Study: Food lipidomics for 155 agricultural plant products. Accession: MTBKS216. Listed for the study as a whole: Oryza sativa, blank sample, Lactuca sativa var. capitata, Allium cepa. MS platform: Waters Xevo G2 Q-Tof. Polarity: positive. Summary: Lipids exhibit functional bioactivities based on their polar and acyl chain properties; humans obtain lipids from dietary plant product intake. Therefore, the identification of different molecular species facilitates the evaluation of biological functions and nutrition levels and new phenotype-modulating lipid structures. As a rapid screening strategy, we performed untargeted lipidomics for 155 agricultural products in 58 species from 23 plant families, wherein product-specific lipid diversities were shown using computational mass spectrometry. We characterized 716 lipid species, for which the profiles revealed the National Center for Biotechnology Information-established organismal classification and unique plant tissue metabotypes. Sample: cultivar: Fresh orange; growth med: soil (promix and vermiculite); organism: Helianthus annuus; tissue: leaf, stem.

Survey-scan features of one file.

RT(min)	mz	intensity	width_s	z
8.08	754.744	3.3e2	3	-
8.09	781.653	7.1e2	4	-
8.09	169.135	5.0e2	6	-
8.09	659.598	5.0e2	4	-
8.09	758.548	4.6e2	2	-
8.09	759.571	3.7e2	1	-
8.09	717.428	3.5e2	2	-
8.09	714.505	1.4e3	7	-
8.09	964.812	8.1e2	3	-
8.09	695.469	6.2e2	4	-
8.09	951.824	3.1e2	3	1
8.09	782.718	1.2e3	8	1
8.09	688.488	1.0e3	5	-
8.09	893.547	7.2e2	4	-
8.09	965.828	4.7e2	4	-
8.09	925.771	3.9e2	1	-
8.10	821.738	1.1e3	6	-
8.10	714.485	1.0e3	8	-
8.10	575.496	6.8e2	2	-
8.10	782.565	5.3e2	3	-
8.10	392.285	4.2e2	2	-
8.10	870.705	3.5e2	2	-
8.10	898.786	9.5e2	2	-
8.10	724.700	7.5e2	2	-
8.10	713.484	5.7e2	1	-
8.10	692.514	4.3e2	3	-
8.10	810.735	3.4e2	3	-
8.11	872.568	1.1e3	15	-
8.11	1070.345	7.1e2	2	-
8.11	894.535	6.4e2	3	-
8.11	939.771	6.4e2	3	-
8.11	926.806	4.7e2	1	-
8.11	673.485	4.4e2	3	-
8.11	756.553	4.2e2	17	-
8.11	780.644	3.7e2	2	-
8.11	338.344	3.5e2	14	-
8.12	758.560	7.1e2	4	-
8.12	549.555	5.1e2	4	-
8.12	171.151	4.6e2	5	-
8.12	784.563	3.9e2	4	-
8.12	885.588	3.2e2	2	-
8.12	771.548	5.5e2	3	-
8.12	1240.976	5.0e2	3	-
8.12	874.796	4.7e2	1	-
8.12	118.086	4.1e2	3	-
8.13	767.633	8.2e2	1	-
8.13	795.622	7.1e2	2	-
8.13	771.513	6.4e2	5	-
8.13	676.698	5.5e2	4	-
8.13	756.539	4.6e2	3	-
8.13	693.706	1.2e3	3	-
8.13	809.736	1.1e3	4	-
8.13	849.761	6.2e2	7	-
8.13	1023.906	5.4e2	2	-
8.13	784.576	4.3e2	6	-
8.13	1037.883	4.3e2	2	1
8.13	774.519	3.8e2	3	-
8.14	139.122	3.9e2	4	-
8.14	338.333	3.4e2	4	-
8.14	409.382	1.4e3	3	1
8.14	896.773	1.4e3	2	-
8.14	688.493	7.6e2	4	-
8.14	889.538	6.5e2	5	2
8.14	410.379	3.9e2	2	-
8.14	139.126	3.1e2	4	-
8.15	893.529	1.1e3	17	-
8.15	691.508	8.7e2	10	-
8.15	910.782	8.6e2	4	1
8.15	773.515	8.2e2	4	-
8.15	716.522	6.0e2	7	-
8.15	665.621	4.3e2	3	-
8.15	810.746	3.2e2	4	-
8.15	891.036	3.2e2	4	-
8.15	889.778	8.6e2	7	-
8.15	892.540	6.1e2	1	-
8.15	894.546	4.7e2	1	-
8.15	169.138	3.2e2	3	-
8.15	708.647	6.2e2	3	-
8.15	888.770	6.2e2	2	-
8.15	820.718	5.4e2	2	-
8.15	715.523	5.4e2	1	-
8.15	709.662	5.0e2	4	-
8.15	710.480	4.1e2	5	1
8.15	697.457	3.8e2	3	-
8.15	962.813	3.4e2	5	-
8.15	241.206	3.4e2	7	-
8.16	959.844	7.3e2	4	-
8.16	1023.888	6.1e2	5	-
8.16	147.923	3.5e2	4	-
8.17	872.578	1.1e3	13	1
8.17	712.485	9.1e2	9	-
8.17	695.448	7.8e2	6	-
8.18	872.641	1.2e3	5	-
8.18	708.662	8.9e2	5	-
8.18	962.833	4.3e2	7	1
8.18	190.961	4.0e2	4	-
8.18	1038.902	3.5e2	3	-
8.19	808.755	7.5e2	5	-
8.19	712.500	7.5e2	9	-
8.19	1003.864	6.9e2	3	-
8.19	958.855	6.4e2	4	-
8.19	129.103	5.9e2	5	-
8.19	766.644	5.7e2	5	-
8.19	688.483	5.1e2	4	-
8.19	710.465	3.9e2	4	-
8.20	886.777	9.4e2	7	-
8.20	961.805	7.8e2	5	-
8.20	946.805	5.7e2	7	1
8.20	599.504	5.2e2	2	-
8.20	960.820	4.9e2	6	-
8.20	575.501	4.0e2	9	-
8.21	893.693	1.4e3	6	1
8.21	690.513	1.1e3	7	-
8.21	1002.867	1.0e3	6	1
8.21	873.617	7.5e2	3	-
8.21	879.726	6.3e2	5	-
8.21	960.834	5.9e2	7	-
8.21	894.535	4.4e2	3	-
8.21	797.755	4.4e2	9	-
8.22	989.857	1.3e3	5	-
8.22	928.799	8.1e2	7	-
8.22	929.818	4.2e2	9	-
8.23	871.580	1.4e3	6	-
8.23	713.486	6.2e2	5	-
8.24	834.747	1.3e3	7	1
8.24	714.508	1.2e3	16	1
8.24	128.108	3.4e2	3	-
8.26	183.153	6.1e2	4	-
8.26	960.777	4.0e2	7	-
8.26	1012.854	4.0e2	4	-
8.26	111.095	3.6e2	9	-
8.26	1038.856	3.5e2	9	-
8.27	968.823	8.2e2	10	1
8.27	1028.874	5.7e2	5	1
8.27	167.037	4.6e2	8	-
8.27	151.126	3.9e2	4	-
8.29	1014.869	9.4e2	6	1
8.29	912.794	7.5e2	8	-
8.30	992.831	1.1e3	6	1
8.30	903.733	8.6e2	7	-
8.30	712.464	4.6e2	5	-
8.30	241.203	3.4e2	6	-
8.30	782.564	3.3e2	8	-
8.30	692.501	3.2e2	7	-
8.31	780.535	5.7e2	14	-
8.32	392.293	3.6e2	5	-
8.33	860.769	6.0e2	5	-
8.33	873.612	4.2e2	3	-
8.33	228.197	3.6e2	5	-
8.33	710.455	3.6e2	8	-
8.33	575.507	3.2e2	5	-
8.34	716.518	5.5e2	9	-
8.34	427.363	4.8e2	5	-
8.34	954.819	4.5e2	9	-
8.34	715.497	4.5e2	2	-
8.36	190.959	7.3e2	4	-
8.36	183.147	3.4e2	5	-
8.36	969.856	3.2e2	5	-
8.37	941.790	8.5e2	4	-
8.37	904.730	3.8e2	2	1
8.37	1034.868	3.3e2	4	-
8.38	170.130	1.1e3	22	-
8.38	927.800	6.1e2	4	-
8.38	169.133	4.4e2	15	-
8.38	952.808	3.2e2	3	-
8.39	966.828	1.1e3	3	-
8.39	750.630	1.0e3	3	1
8.39	782.555	7.4e2	2	-
8.39	1037.906	6.4e2	3	1
8.39	977.836	6.2e2	3	-
8.39	863.772	4.9e2	1	-
8.39	1064.889	4.7e2	2	-
8.39	167.036	3.7e2	5	-
8.39	1036.878	1.1e3	2	-
8.39	111.090	5.2e2	1	-
8.40	712.485	7.9e2	1	-
8.40	118.086	6.1e2	1	-
8.40	967.844	5.7e2	4	-
8.40	860.766	5.6e2	1	1
8.40	129.100	3.2e2	4	-
8.40	1085.729	7.0e2	2	-
8.40	169.138	4.8e2	2	-
8.40	139.120	3.3e2	2	-
8.40	689.505	3.2e2	5	-
8.41	972.845	6.3e2	6	1
8.41	976.823	5.3e2	3	-
8.41	900.799	1.1e3	2	1
8.41	758.581	5.6e2	3	-
8.41	890.034	5.6e2	5	-
8.41	1083.739	5.4e2	4	-
8.41	338.340	5.4e2	2	-
8.41	756.558	3.9e2	2	-
8.41	872.572	7.8e2	2	-
8.41	1204.318	6.6e2	2	-
8.41	1110.948	3.5e2	3	-
8.41	759.569	3.3e2	1	-
8.42	190.956	8.4e2	5	-
8.42	1022.874	4.0e2	2	-
8.42	1205.343	3.1e2	4	-
8.42	207.162	3.1e2	4	-
8.42	714.509	1.3e3	3	-
8.42	688.491	7.1e2	7	-
8.42	691.512	6.3e2	4	-
8.42	1083.710	4.6e2	2	-
8.43	714.499	1.4e3	9	-
8.43	147.935	7.4e2	4	-
8.43	894.515	7.2e2	1	-
8.43	892.535	6.8e2	1	-
8.43	928.820	6.6e2	2	-
8.43	1110.928	5.0e2	1	-
8.43	998.876	3.7e2	1	-
8.43	697.479	3.5e2	2	-
8.43	894.536	6.1e2	8	-
8.43	129.107	5.1e2	2	-
8.44	824.751	1.0e3	4	-
8.44	688.468	5.7e2	3	-
8.44	860.768	3.8e2	3	-
8.44	852.790	3.5e2	2	-
8.44	862.774	3.4e2	3	-
8.45	887.788	1.3e3	4	-
8.45	279.164	4.5e2	4	-
8.45	183.152	3.6e2	8	-
8.45	869.685	6.1e2	3	-
8.45	965.862	5.6e2	6	-
8.45	171.147	5.4e2	3	-
8.45	873.573	5.0e2	5	-
8.45	892.820	3.7e2	3	-
8.45	870.676	3.2e2	5	-
8.46	241.203	4.8e2	5	-
8.46	758.553	4.2e2	5	-
8.46	689.497	3.6e2	5	-
8.47	853.726	1.1e3	4	1
8.47	169.135	5.5e2	8	-
8.47	950.818	4.1e2	7	-
8.47	978.869	3.4e2	4	-
8.48	190.959	6.6e2	11	-
8.48	965.840	6.1e2	6	-
8.48	836.779	5.2e2	4	-
8.48	964.866	3.5e2	6	-
8.49	889.810	1.3e3	3	-
8.49	537.432	7.7e2	5	-
8.49	717.442	3.5e2	4	-
8.51	925.779	1.1e3	5	-
8.51	893.534	9.3e2	10	-
8.51	965.827	5.8e2	3	-
8.51	279.158	4.0e2	5	-
8.51	892.540	3.8e2	3	-
8.52	128.106	5.9e2	3	-
8.52	878.783	4.4e2	6	-
8.52	673.480	3.6e2	11	-
8.53	851.770	8.7e2	3	-
8.53	880.716	3.8e2	8	-
8.54	714.499	1.0e3	8	-
8.54	708.714	9.4e2	4	-
8.54	686.647	6.1e2	5	-
8.54	888.791	5.0e2	6	-
8.54	945.828	4.3e2	6	-
8.54	880.760	3.4e2	7	-
8.55	686.635	4.9e2	6	-
8.55	688.504	4.6e2	6	-
8.56	716.532	5.1e2	4	-
8.56	709.742	4.7e2	6	-
8.56	991.873	3.6e2	7	-
8.57	703.725	7.6e2	5	1
8.57	687.639	5.7e2	4	1
8.57	279.162	3.8e2	4	-
8.57	710.479	3.5e2	7	-
8.57	170.137	3.3e2	5	-
8.58	721.743	9.2e2	8	1
8.58	766.619	6.3e2	3	-
8.58	715.521	5.4e2	5	-
8.58	780.556	3.8e2	4	1
8.59	836.767	1.2e3	10	1
8.59	928.850	5.9e2	4	-
8.59	894.530	3.9e2	5	-
8.60	409.394	4.5e2	3	-
8.60	690.605	4.3e2	4	-
8.60	695.437	3.4e2	10	-
8.61	695.466	7.0e2	6	-
8.61	704.638	3.9e2	2	-
8.61	914.808	3.3e2	6	-
8.62	905.746	6.3e2	6	-
8.62	929.829	4.4e2	4	-
8.63	930.836	4.2e2	3	-
8.63	713.492	3.6e2	9	-
8.63	996.861	3.2e2	2	-
8.64	995.873	5.5e2	3	-
8.64	970.844	5.3e2	5	-
8.64	170.125	5.2e2	13	-
8.64	395.367	3.9e2	4	-
8.65	149.023	1.0e3	10	-
8.65	824.765	8.1e2	6	-
8.65	1017.882	3.6e2	7	-
8.66	690.621	1.4e3	5	1
8.66	712.478	8.2e2	13	-
8.66	800.734	6.5e2	3	-
8.66	906.777	3.5e2	4	-
8.66	921.739	3.1e2	5	-
8.67	801.745	1.0e3	3	-
8.68	391.285	1.4e3	18	1
8.68	893.527	9.3e2	6	-
8.68	708.729	6.3e2	8	-
8.68	688.490	5.6e2	3	-
8.68	689.489	5.1e2	7	-
8.68	129.104	4.6e2	5	-
8.69	800.751	1.1e3	2	-
8.69	338.341	3.9e2	10	-
8.69	759.565	3.1e2	3	-
8.69	396.364	3.1e2	2	-
8.69	894.573	3.1e2	6	-
8.69	704.623	1.1e3	3	-
8.69	968.861	8.4e2	5	1
8.69	756.557	5.9e2	3	-
8.69	850.756	5.1e2	2	-
8.70	968.843	8.1e2	3	-
8.70	716.515	5.2e2	10	-
8.70	784.568	3.9e2	2	-
8.70	713.480	3.2e2	7	-
8.70	862.775	1.3e3	3	-
8.70	391.278	1.1e3	5	-
8.70	149.931	1.1e3	10	-
8.70	780.556	4.7e2	2	-
8.70	697.471	3.1e2	2	-
8.70	824.778	1.2e3	2	-
8.70	149.024	7.6e2	6	-
8.70	758.584	5.3e2	2	-
8.70	710.702	4.5e2	1	-
8.70	931.766	3.1e2	2	-
8.71	688.494	7.8e2	3	-
8.71	167.034	3.5e2	3	-
8.71	1063.923	3.4e2	2	-
8.71	970.860	3.2e2	3	-
8.71	888.791	6.5e2	4	-
8.71	169.140	4.2e2	2	-
8.71	907.518	4.0e2	6	-
8.71	889.808	4.0e2	3	-
8.71	826.775	3.3e2	1	-
8.72	691.513	8.7e2	6	-
8.72	409.384	7.5e2	2	1
8.72	704.635	7.1e2	3	-
8.72	111.093	5.8e2	2	-
8.72	147.935	4.8e2	2	-
8.72	671.458	3.1e2	2	-
8.72	871.573	1.3e3	20	1
8.72	715.506	6.9e2	2	-
8.72	190.958	6.3e2	12	-
8.73	690.511	1.1e3	2	-
8.73	1061.905	6.9e2	2	-
8.73	575.495	5.3e2	3	-
8.73	1112.750	3.8e2	1	-
8.73	759.580	3.4e2	4	-
8.74	712.493	1.4e3	5	-
8.74	169.132	6.0e2	4	-
8.74	965.791	5.2e2	5	-
8.74	964.818	4.5e2	3	-
8.74	756.557	4.4e2	2	-
8.74	111.090	4.0e2	3	-
8.74	871.555	9.0e2	2	-
8.74	392.287	5.4e2	2	-
8.74	760.576	3.8e2	3	-
8.74	118.086	3.6e2	3	-
8.74	874.780	4.8e2	2	-
8.74	1109.740	3.2e2	3	-
8.75	714.504	1.4e3	6	-
8.75	188.960	9.4e2	6	-
8.75	851.782	6.3e2	2	-
8.75	537.424	4.8e2	2	-
8.75	279.160	4.7e2	2	-
8.75	1021.879	1.2e3	6	-
8.75	866.799	4.0e2	4	-
8.75	183.149	3.5e2	3	-
8.75	1062.917	3.2e2	3	-
8.76	149.936	9.2e2	2	-
8.76	938.808	5.9e2	3	-
8.76	891.802	3.7e2	1	-
8.76	169.135	5.7e2	5	-
8.76	889.791	4.0e2	3	-
8.77	938.832	6.5e2	2	-
8.77	537.447	6.0e2	2	-
8.77	894.543	5.7e2	7	-
8.77	715.511	5.3e2	4	-
8.77	867.798	4.1e2	2	-
8.77	953.827	3.6e2	1	-
8.77	114.089	3.2e2	3	-
8.77	1111.753	3.1e2	2	-
8.77	697.466	4.4e2	4	-
8.77	953.854	4.1e2	2	-
8.78	690.510	1.2e3	6	-
8.78	758.569	5.4e2	3	-
8.78	1277.356	5.3e2	3	-
8.78	749.632	5.2e2	3	-
8.78	697.495	4.2e2	2	-
8.78	129.107	3.2e2	4	-
8.78	825.785	7.4e2	2	-
8.79	968.842	9.1e2	2	-
8.79	888.806	7.8e2	1	-
8.79	170.131	7.0e2	3	-
8.79	966.810	4.1e2	2	-
8.79	1065.966	3.7e2	3	-
8.79	954.871	3.5e2	3	-
